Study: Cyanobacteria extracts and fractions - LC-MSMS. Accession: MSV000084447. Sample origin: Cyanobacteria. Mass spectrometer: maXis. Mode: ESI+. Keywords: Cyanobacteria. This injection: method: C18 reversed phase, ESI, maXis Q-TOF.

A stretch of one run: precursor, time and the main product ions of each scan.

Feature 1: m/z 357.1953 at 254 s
mz, Int. %
81.0400, 15
105.0422, 9
112.9672, 7
119.0592, 12
120.9010, 6
129.0466, 9
133.0766, 7
148.9929, 10
158.0875, 8
167.0015, 7
231.0672, 8
355.1459, 11
355.1812, 26
357.1946, 100

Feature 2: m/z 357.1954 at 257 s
mz, Int. %
71.0172, 5
91.0259, 6
105.0407, 8
129.0466, 5
131.0596, 4
161.0768, 5
276.9927, 5
289.1997, 5
295.2309, 5
298.0424, 5
337.1062, 7
355.1710, 9
355.2130, 7
357.1954, 100

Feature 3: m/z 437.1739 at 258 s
mz, Int. %
335.1470, 20
337.1050, 16
353.1604, 31
355.1219, 20
371.1708, 12
373.1261, 32
391.1396, 100
392.1433, 42
407.1229, 12
409.1520, 80
410.1519, 11
411.1481, 12
412.1158, 13
432.1694, 13

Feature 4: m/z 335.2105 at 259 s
mz, Int. %
91.0273, 18
93.0416, 18
105.0438, 17
117.0438, 24
119.0599, 17
129.0447, 30
131.0612, 28
133.0798, 20
143.0627, 16
145.0793, 17
161.0742, 15
171.0971, 18
276.9929, 16
335.2102, 100

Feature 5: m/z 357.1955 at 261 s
mz, Int. %
91.0252, 6
121.0757, 4
137.0396, 6
143.0609, 6
147.0941, 4
155.0702, 5
173.0792, 6
183.0121, 4
195.0981, 6
201.0274, 5
285.0014, 4
355.1169, 4
355.1772, 20
357.1949, 100

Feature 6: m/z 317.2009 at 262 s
mz, Int. %
91.0261, 47
93.0419, 39
105.0425, 57
117.0447, 54
119.0604, 70
129.0460, 43
131.0616, 100
133.0784, 50
141.0463, 34
143.0641, 44
145.0786, 45
147.0587, 37
149.0748, 35
157.0788, 37

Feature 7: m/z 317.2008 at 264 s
mz, Int. %
79.0236, 30
91.0258, 50
93.0413, 36
105.0432, 41
107.0591, 29
117.0447, 48
119.0602, 38
129.0454, 33
131.0616, 100
133.0777, 34
143.0630, 33
145.0787, 37
149.0746, 27
157.0803, 28

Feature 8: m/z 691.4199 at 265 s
mz, Int. %
355.1790, 3
357.1956, 100
358.2005, 20
359.2105, 15
373.1653, 3
375.2437, 8
376.2464, 2
379.1794, 4
689.1608, 3

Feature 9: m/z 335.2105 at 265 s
mz, Int. %
105.0433, 60
107.0588, 44
109.0376, 41
117.0432, 45
119.0596, 51
121.0773, 44
129.0460, 50
131.0627, 72
133.0776, 63
157.0792, 38
171.0957, 39
289.2412, 67
317.2372, 86
335.2104, 100

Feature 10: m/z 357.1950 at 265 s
mz, Int. %
105.0444, 11
123.0554, 4
129.0457, 5
135.0580, 4
239.1022, 4
257.0971, 5
287.1781, 6
291.2449, 7
317.1335, 9
335.1459, 9
341.1894, 4
353.1588, 22
355.1812, 6
357.1947, 100

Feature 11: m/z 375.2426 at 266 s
mz, Int. %
105.0427, 33
147.0590, 12
179.0135, 12
183.0146, 13
209.0319, 16
233.0350, 17
235.0514, 18
251.0494, 24
253.0605, 26
269.0554, 18
353.1622, 12
357.1639, 25
373.1612, 13
375.2427, 100

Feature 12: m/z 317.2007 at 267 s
mz, Int. %
91.0263, 44
93.0418, 49
105.0433, 56
107.0593, 42
117.0448, 51
119.0605, 34
131.0613, 100
133.0772, 34
143.0631, 43
145.0790, 28
149.0748, 35
159.0598, 39
159.0971, 34
169.0818, 32
